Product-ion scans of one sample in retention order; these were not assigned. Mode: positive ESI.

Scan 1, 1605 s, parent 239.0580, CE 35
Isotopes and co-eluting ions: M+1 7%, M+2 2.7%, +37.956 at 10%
100.997	5
132.981	5
221.010	100

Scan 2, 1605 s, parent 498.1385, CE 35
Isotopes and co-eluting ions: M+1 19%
276.078	25
336.027	28
348.048	2
360.151	4
378.078	17
420.116	3
438.046	100

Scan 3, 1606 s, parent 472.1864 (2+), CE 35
250.067	6
309.123	2
330.935	3
360.990	100
361.780	4
439.152	3
499.123	9

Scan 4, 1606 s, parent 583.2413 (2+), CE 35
199.154	9
331.069	11
337.426	12
355.061	8
361.102	100
391.209	8
408.984	10
413.232	8
421.333	10
452.984	19
469.206	39
472.058	29
475.320	9
477.440	8
483.172	13
485.156	18
493.280	9
503.489	11
515.302	8
539.326	14
547.449	20
565.235	66
566.335	32
567.633	9
569.345	12
574.250	11
607.287	10
812.136	9

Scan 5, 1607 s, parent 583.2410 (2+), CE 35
228.828	8
242.943	11
336.891	19
343.287	11
357.962	8
361.074	40
403.294	14
407.261	8
421.170	14
449.458	13
451.123	11
453.242	27
468.364	12
469.159	39
475.416	10
477.333	8
483.090	11
485.207	16
493.324	13
494.157	11
521.389	13
529.437	15
539.238	11
565.289	100
574.758	9
665.443	9
696.027	8
875.345	10

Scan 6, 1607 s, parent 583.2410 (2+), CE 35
250.109	9
331.251	14
337.117	10
345.029	11
355.094	18
357.234	18
361.034	93
371.232	10
386.446	13
406.305	10
407.257	8
409.206	16
421.355	13
449.654	18
451.400	9
453.249	17
454.288	16
465.154	8
469.021	47
471.844	100
485.243	9
518.061	17
539.273	8
547.271	16
563.283	10
565.212	79
566.230	26
567.527	18

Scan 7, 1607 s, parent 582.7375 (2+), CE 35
247.112	16
281.877	14
327.455	19
348.160	13
359.156	26
359.942	100
360.989	16
389.150	13
402.093	13
407.282	17
410.395	15
453.331	20
468.122	31
469.128	55
470.940	16
481.757	13
484.883	14
503.228	17
520.550	33
528.993	21
536.852	47
538.525	24
546.254	13
564.322	31
565.381	24
573.474	21
717.874	18
732.987	16

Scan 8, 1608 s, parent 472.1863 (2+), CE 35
250.059	6
309.083	3
330.959	5
361.007	100
361.880	3
439.195	3
499.262	8

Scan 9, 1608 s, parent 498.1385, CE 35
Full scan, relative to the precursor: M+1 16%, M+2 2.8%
276.040	25
335.957	29
336.988	2
360.020	3
378.053	17
420.144	3
438.047	100

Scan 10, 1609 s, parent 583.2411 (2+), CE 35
323.044	41
331.278	21
336.914	21
359.229	26
360.076	18
361.099	31
377.466	16
407.238	15
423.400	24
435.180	22
457.099	17
461.228	15
464.901	25
468.993	100
474.554	23
483.167	14
489.418	23
492.344	17
523.192	17
537.032	20
539.007	77
547.065	33
559.035	29
562.740	21
564.185	17
565.566	66
571.376	27
854.651	20

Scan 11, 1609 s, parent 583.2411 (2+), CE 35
323.197	8
336.854	10
337.939	9
353.334	7
361.215	100
367.178	16
369.284	7
374.959	8
403.137	9
421.150	10
453.282	9
469.065	47
471.792	70
496.152	9
498.326	19
499.211	13
501.326	10
506.660	12
515.241	9
539.180	14
547.318	9
550.649	19
555.099	18
562.689	17
565.383	35
566.559	13
609.843	9
976.481	9

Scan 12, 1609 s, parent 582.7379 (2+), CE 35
299.369	17
313.352	17
337.141	25
354.945	20
358.993	29
360.092	40
361.019	14
372.219	21
385.266	18
392.126	17
413.209	20
421.190	22
445.081	13
448.794	26
466.703	16
469.113	32
471.107	21
483.260	18
492.627	18
502.373	13
524.100	16
546.193	18
564.005	49
565.247	100
569.713	53
573.839	37
650.138	13
705.861	16

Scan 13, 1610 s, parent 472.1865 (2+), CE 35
249.961	7
309.099	3
330.989	4
361.026	100
439.131	3
499.174	8

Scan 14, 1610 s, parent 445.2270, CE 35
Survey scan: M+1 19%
162.819	7
179.097	20
197.036	48
215.032	99
216.204	100
217.135	18
231.145	9
265.233	7
282.017	9
283.006	18
305.229	8
327.381	10
333.730	68
345.203	13
349.076	7
356.224	9
357.205	25
385.269	7
401.357	37
403.926	9
409.064	33
414.869	12
423.743	11
426.295	92
427.352	59
428.360	7
429.096	11
435.897	10

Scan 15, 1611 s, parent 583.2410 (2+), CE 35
326.348	15
332.972	24
334.054	18
354.889	29
359.157	46
359.966	33
383.301	14
407.419	32
420.157	22
421.348	20
435.125	29
449.013	25
450.188	18
453.667	16
469.060	71
477.283	19
518.353	23
522.480	23
529.324	15
539.191	17
549.340	13
564.614	55
565.326	100
675.895	25
680.086	28
701.646	24
757.420	15
1033.068	17

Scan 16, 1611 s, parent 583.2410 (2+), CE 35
250.008	39
337.071	32
361.096	80
362.204	17
375.055	16
396.857	13
407.227	30
409.168	17
416.924	24
420.982	36
434.785	16
450.871	23
454.367	13
463.367	17
468.917	73
471.788	100
476.870	21
506.439	14
507.166	27
521.045	24
521.717	13
538.174	14
547.232	24
551.476	13
565.256	77
566.380	13
571.703	22
574.040	27

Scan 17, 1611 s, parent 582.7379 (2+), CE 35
243.153	22
310.079	15
338.699	13
354.932	15
359.042	70
360.210	70
375.832	18
421.414	19
430.482	14
433.009	15
435.288	16
448.074	26
467.210	32
468.822	35
471.211	20
477.294	20
479.228	13
501.419	22
519.768	41
528.913	22
536.166	15
537.058	28
539.223	25
547.523	13
564.417	23
565.162	100
773.908	16
885.418	17

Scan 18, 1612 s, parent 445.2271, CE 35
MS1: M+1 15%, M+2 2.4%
179.070	14
197.174	34
215.171	87
216.103	100
217.072	14
223.087	7
230.989	13
247.023	13
283.159	18
287.006	7
294.940	11
320.997	7
333.365	58
334.192	36
345.129	12
347.256	8
356.685	10
357.434	11
359.141	11
401.207	37
402.272	8
408.054	7
409.143	19
417.209	6
426.177	51
427.178	82
433.339	7
436.318	10

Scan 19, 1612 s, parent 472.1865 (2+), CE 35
249.947	7
309.152	3
331.084	4
360.997	100
361.829	4
438.992	3
499.215	9

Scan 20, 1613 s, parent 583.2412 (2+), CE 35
336.972	33
359.317	27
360.650	22
361.288	32
367.557	25
405.283	24
420.661	39
421.476	71
450.282	26
452.315	42
453.223	23
465.287	24
469.204	27
470.064	34
477.011	81
482.984	21
498.324	28
501.467	22
517.381	40
520.367	28
556.096	55
562.614	42
565.329	100
567.347	37
573.490	35
652.235	28
689.764	34
718.437	23

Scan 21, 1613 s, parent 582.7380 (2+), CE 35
317.319	23
347.819	18
355.091	26
358.411	32
359.029	53
360.143	100
361.001	26
367.593	17
402.203	15
403.121	28
407.367	23
412.220	20
431.221	31
448.082	15
451.305	16
463.835	24
466.276	35
469.232	15
491.461	23
536.629	13
537.405	30
538.449	36
539.172	20
564.486	58
565.396	79
572.439	66
573.474	18
769.665	25

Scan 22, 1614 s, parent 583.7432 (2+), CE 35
317.234	13
329.396	7
361.046	57
372.404	7
375.104	15
379.967	7
385.191	9
391.293	10
413.200	7
421.138	20
449.310	21
453.110	13
467.617	11
468.984	45
471.967	100
477.172	41
481.253	16
485.026	30
499.412	25
503.307	10
539.568	12
550.753	7
553.030	12
565.044	56
565.686	38
734.226	12
749.468	7
964.691	9

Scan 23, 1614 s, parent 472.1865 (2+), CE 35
250.026	8
310.056	2
331.109	4
361.025	100
361.807	3
439.188	3
499.215	7

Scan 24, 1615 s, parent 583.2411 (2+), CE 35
319.174	8
361.281	14
391.051	8
394.733	12
402.258	16
403.329	12
409.333	11
414.136	11
417.561	10
421.208	25
425.448	8
449.311	13
463.427	17
465.021	8
471.525	11
477.231	23
506.395	18
509.749	13
523.039	10
533.308	9
536.961	12
539.150	21
543.534	7
549.349	7
553.217	6
564.307	19
565.335	100
574.377	10

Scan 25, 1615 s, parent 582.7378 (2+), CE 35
257.937	19
339.203	19
359.319	42
360.111	91
361.142	62
367.366	20
374.582	20
375.877	21
377.294	33
391.278	22
406.802	27
420.388	30
421.267	25
452.232	44
453.263	27
464.090	21
465.155	44
466.473	22
482.136	18
501.186	19
502.137	33
536.468	47
537.314	50
547.445	42
564.449	69
565.396	100
821.254	24
885.552	20

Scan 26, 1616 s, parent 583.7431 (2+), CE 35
181.552	13
246.827	14
259.092	13
348.812	28
355.293	23
361.135	100
367.020	15
407.223	18
409.120	34
435.291	16
449.240	22
453.228	13
469.119	13
471.990	43
475.550	22
477.207	42
521.261	15
523.469	14
534.172	22
537.324	28
539.242	20
547.766	16
548.501	24
565.291	99
566.045	33
568.408	13
688.914	14
749.324	37

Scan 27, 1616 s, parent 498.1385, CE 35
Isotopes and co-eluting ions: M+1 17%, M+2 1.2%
276.107	26
335.976	32
337.093	3
360.117	5
378.054	16
420.045	4
438.026	100

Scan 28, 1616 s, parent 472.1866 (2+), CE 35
250.079	8
331.130	3
360.926	100
361.766	4
439.151	2
499.090	10

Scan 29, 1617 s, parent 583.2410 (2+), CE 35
301.202	33
303.414	51
349.191	39
359.087	15
360.568	24
361.448	21
391.327	23
403.215	29
420.946	90
430.193	18
433.218	15
439.154	15
453.196	27
469.244	25
477.130	50
523.427	29
537.223	29
539.157	57
563.059	39
565.343	100
566.306	20
573.769	15
574.728	22
679.192	19
733.947	17
808.498	20
892.678	16
918.882	22

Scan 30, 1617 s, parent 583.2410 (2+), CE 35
213.198	9
303.265	9
317.022	10
337.543	10
347.186	8
360.963	71
362.802	16
365.336	9
378.596	10
403.436	11
407.159	9
409.178	13
420.802	9
424.992	8
430.729	9
449.677	13
472.033	43
477.195	23
485.189	7
495.284	12
501.386	8
523.385	7
537.135	14
547.321	9
550.127	20
562.285	13
565.397	100
805.359	9

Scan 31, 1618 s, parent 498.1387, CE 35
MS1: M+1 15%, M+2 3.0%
276.005	28
318.136	2
335.984	33
336.966	3
360.078	5
378.138	16
420.096	4
438.052	100

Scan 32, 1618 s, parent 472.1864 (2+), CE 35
223.017	2
249.940	7
330.989	3
361.003	100
361.718	3
439.072	3
499.252	8

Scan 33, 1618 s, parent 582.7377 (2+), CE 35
291.301	21
303.303	19
314.111	29
335.486	21
338.703	20
359.153	52
360.031	47
378.492	28
403.261	20
432.787	29
434.613	33
445.144	27
446.500	61
453.869	39
469.652	23
470.914	29
474.239	20
476.074	39
495.536	20
518.770	32
537.193	83
539.236	38
547.188	23
564.048	61
565.225	100
576.874	40
651.196	47
857.504	20

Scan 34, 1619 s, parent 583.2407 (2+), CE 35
209.166	9
309.039	19
349.093	11
360.910	38
363.259	19
376.147	10
407.255	24
409.140	17
425.281	13
435.447	13
451.487	37
458.993	9
461.487	22
467.404	10
477.194	40
484.353	13
485.273	12
495.065	20
497.469	11
503.163	9
511.441	10
522.849	12
536.894	13
547.276	13
565.272	100
686.383	26
831.243	9
995.670	11

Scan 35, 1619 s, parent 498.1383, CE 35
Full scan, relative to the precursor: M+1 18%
275.997	26
336.007	30
337.037	3
360.170	5
378.042	19
420.123	4
438.058	100

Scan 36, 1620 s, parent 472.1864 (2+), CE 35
219.969	2
222.718	2
249.976	6
309.150	3
331.028	5
360.982	100
361.841	4
439.298	3
499.174	8

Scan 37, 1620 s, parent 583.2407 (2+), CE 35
346.334	27
361.108	65
363.247	29
364.128	31
375.017	19
409.387	21
417.206	30
421.114	56
422.523	33
435.200	16
447.300	22
453.302	21
459.185	20
467.227	24
472.240	19
475.567	17
477.244	100
493.456	24
499.022	32
517.178	33
540.228	24
547.075	18
565.278	89
577.478	45
656.312	32
681.748	59
738.915	18
855.097	25

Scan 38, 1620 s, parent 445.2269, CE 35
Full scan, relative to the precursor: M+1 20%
167.210	6
196.944	23
213.935	7
215.039	46
216.027	57
217.148	7
283.089	29
297.120	6
307.367	5
334.231	35
340.162	10
344.929	7
351.058	6
355.157	7
357.150	16
361.218	7
369.195	8
394.097	6
396.865	7
401.302	9
408.917	18
415.213	7
417.279	8
422.226	15
426.082	20
427.182	100
428.933	11
435.699	22

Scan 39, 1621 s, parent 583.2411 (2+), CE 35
174.798	14
233.043	14
352.043	17
354.924	21
361.374	41
367.024	13
415.231	26
416.835	12
421.136	39
449.263	19
451.681	26
461.394	12
465.700	15
466.741	14
477.238	28
485.055	22
505.284	17
516.912	15
519.716	31
521.629	16
537.203	24
539.472	45
565.128	100
573.395	33
576.886	14
607.237	18
727.116	18
815.797	16

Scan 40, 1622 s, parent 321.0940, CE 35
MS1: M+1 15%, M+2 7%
147.184	8
149.007	9
159.129	12
172.983	9
187.116	16
205.106	6
210.123	12
215.000	23
217.072	8
218.927	18
222.935	7
231.041	18
243.097	5
244.867	9
255.081	11
261.122	34
263.248	5
274.979	32
279.207	6
285.021	5
291.164	34
292.333	7
294.205	6
298.279	7
303.129	100
312.008	17
313.121	12
313.878	6

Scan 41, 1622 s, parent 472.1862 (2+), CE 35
250.003	5
309.257	3
330.995	3
359.822	4
361.031	100
410.985	2
439.163	4
454.211	2
499.157	12

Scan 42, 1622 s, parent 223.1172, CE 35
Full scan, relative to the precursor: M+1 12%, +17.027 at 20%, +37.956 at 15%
126.989	3
144.952	20
152.012	14
153.047	2
162.963	100
177.012	4
182.006	2
195.107	3
205.004	21
207.090	15
209.088	3

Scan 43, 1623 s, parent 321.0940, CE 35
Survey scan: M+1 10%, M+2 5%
141.127	7
149.031	7
185.070	17
185.978	4
215.122	20
216.869	9
217.821	15
219.065	23
229.209	8
231.132	11
240.028	18
242.109	6
243.003	15
247.184	7
254.858	4
256.993	9
259.296	4
261.085	30
265.244	9
275.065	37
277.125	5
278.898	12
285.063	43
289.038	10
291.121	19
292.986	11
303.142	100
312.158	48

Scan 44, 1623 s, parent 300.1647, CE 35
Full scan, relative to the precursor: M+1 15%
102.992	6
120.943	100
281.350	6
282.010	4
286.189	2

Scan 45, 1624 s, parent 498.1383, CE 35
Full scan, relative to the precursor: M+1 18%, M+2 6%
276.078	24
336.015	28
337.094	3
359.960	4
378.160	11
438.114	100
451.287	4
452.330	2

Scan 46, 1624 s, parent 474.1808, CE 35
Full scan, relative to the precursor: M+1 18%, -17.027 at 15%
213.080	3
230.981	11
249.082	9
357.055	4
362.975	3
375.146	14
392.210	4
392.946	49
410.258	22
410.999	100
455.316	3
456.284	2

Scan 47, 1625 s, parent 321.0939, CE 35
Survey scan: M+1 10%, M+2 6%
120.870	3
131.114	8
149.090	5
159.073	14
162.879	9
163.953	14
173.196	8
187.195	10
210.084	4
217.962	5
219.203	22
221.100	6
222.870	10
231.233	7
234.163	6
248.945	8
260.265	5
261.221	22
265.289	14
270.042	8
273.224	12
275.160	17
285.163	11
292.788	9
295.138	5
303.176	100
306.257	4
312.096	14

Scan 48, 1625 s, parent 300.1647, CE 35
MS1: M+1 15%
102.982	4
120.965	100
281.062	2
281.746	3

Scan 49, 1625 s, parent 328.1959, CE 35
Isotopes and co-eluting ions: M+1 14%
103.040	7
121.059	100
157.024	3
166.039	4
239.059	5
240.274	3
310.374	9

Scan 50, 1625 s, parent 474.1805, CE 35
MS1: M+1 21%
213.095	2
231.007	9
249.038	10
357.139	3
374.225	2
374.978	15
392.243	6
392.981	45
410.191	16
410.860	100
455.133	4
456.181	2

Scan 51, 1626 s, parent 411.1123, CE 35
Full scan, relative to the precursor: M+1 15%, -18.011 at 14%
231.133	13
248.975	25
261.006	8
263.134	5
271.205	3
276.995	7
311.246	2
321.044	7
336.914	2
338.862	3
349.106	4
351.240	6
365.120	3
367.224	2
374.910	11
392.910	100

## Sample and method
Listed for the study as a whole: Petroselinum crispum, blank sample
Instrument: LTQ-FT (Thermo Fisher Scientific)
Sample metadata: treatment: cultivation shelf grown, 15N labeled; tissue: shoot; cultivar: Paramount; organism: Petroselinum crispum
Data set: LC-MS analysis of parsley
